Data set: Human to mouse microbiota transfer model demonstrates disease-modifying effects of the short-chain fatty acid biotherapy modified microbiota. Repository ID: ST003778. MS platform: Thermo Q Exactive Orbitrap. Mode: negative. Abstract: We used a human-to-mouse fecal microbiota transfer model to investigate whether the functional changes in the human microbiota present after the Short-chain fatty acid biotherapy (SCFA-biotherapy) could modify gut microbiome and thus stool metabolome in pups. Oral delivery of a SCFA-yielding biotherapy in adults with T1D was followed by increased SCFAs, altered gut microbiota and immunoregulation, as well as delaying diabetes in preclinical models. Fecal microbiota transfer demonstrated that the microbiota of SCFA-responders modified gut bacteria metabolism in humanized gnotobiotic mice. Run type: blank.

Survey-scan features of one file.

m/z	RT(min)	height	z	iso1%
186.9582	29.07	5.7e4	-	-
396.9879	29.12	3.5e4	-	-
292.9223	29.28	5.6e4	-	-
252.9298	29.30	6.7e4	-	-
100.9459	29.30	3.5e4	-	-
223.9187	29.33	5.1e4	-	-
356.9958	29.35	4.9e4	-	-
98.9488	29.36	8.2e4	-	-
358.8937	29.36	5.1e4	-	-
398.8866	29.38	3.7e4	-	-
119.9467	29.44	4.0e4	-	-
121.0517	29.57	5.3e4	-	-
105.0456	29.57	4.3e4	-	-
220.9359	29.57	3.5e4	-	-
136.0514	29.59	7.3e4	-	-
90.9711	29.77	1.3e5	-	-
145.0514	30.01	9.9e4	-	-
120.0566	30.01	8.3e4	-	-
150.0670	30.01	6.8e4	-	-
175.0620	30.01	3.8e4	-	-
149.0465	30.01	3.7e4	-	-
132.0565	30.06	1.2e5	-	-
92.0252	30.06	8.0e4	-	-
159.0666	30.06	5.8e4	-	-
138.0670	30.06	5.8e4	-	-
148.0514	30.06	5.3e4	-	-
122.0359	30.06	4.8e4	-	-
133.0516	30.06	4.7e4	-	-
105.0456	30.06	4.0e4	-	-
157.0512	30.41	1.4e5	-	-
171.0669	30.41	1.4e5	-	-
138.0670	30.41	1.4e5	-	-
110.0357	30.41	1.4e5	-	-
150.0670	30.41	1.4e5	-	-
122.0358	30.41	1.4e5	-	-
121.0518	30.41	1.4e5	-	-
133.0517	30.41	1.3e5	-	-
159.0670	30.41	1.2e5	-	-
186.0779	30.41	1.2e5	-	-
105.0455	30.41	1.2e5	-	-
97.0405	30.41	1.1e5	-	-
134.0358	30.41	1.1e5	-	-
124.0514	30.41	1.1e5	-	-
118.0409	30.41	1.1e5	-	-
175.0621	30.41	1.0e5	-	-
177.0778	30.41	1.0e5	-	-
147.0671	30.41	9.8e4	-	-
108.0201	30.41	9.8e4	-	-
95.0249	30.41	9.7e4	-	-
162.0671	30.41	8.3e4	-	-
149.0465	30.41	8.1e4	-	-
116.0252	30.41	8.0e4	-	-
189.0777	30.41	7.6e4	-	-
172.0622	30.41	6.0e4	-	-
198.0780	30.41	6.0e4	-	-
187.0617	30.41	5.9e4	-	-
134.0721	30.41	5.8e4	-	-
93.0092	30.41	5.8e4	-	-
210.0782	30.41	5.8e4	-	-
173.0824	30.41	5.8e4	-	-
160.0620	30.41	5.6e4	-	-
144.0565	30.41	4.9e4	-	-
202.0725	30.41	4.9e4	-	-
216.0883	30.41	4.5e4	-	-
135.0669	30.41	4.1e4	-	-
135.0562	30.41	4.0e4	-	-
152.0463	30.41	3.7e4	-	-
158.0464	30.41	3.7e4	-	-
214.0727	30.41	3.6e4	-	-
190.0731	30.41	3.5e4	-	-
100.9884	30.43	3.5e4	-	-
90.9711	30.54	1.3e5	-	-
107.0361	30.90	1.4e5	-	-
121.0517	30.90	4.6e4	-	-
149.0464	30.90	3.6e4	-	-
130.0409	30.92	5.1e4	-	-
98.9666	31.19	1.0e5	-	-
100.9881	31.25	3.7e4	-	-
239.9294	31.45	3.4e4	-	-
288.8855	31.74	3.3e4	-	-
132.0565	31.91	1.4e5	-	-
148.0513	31.91	7.0e4	-	-
186.0778	31.91	6.6e4	-	-
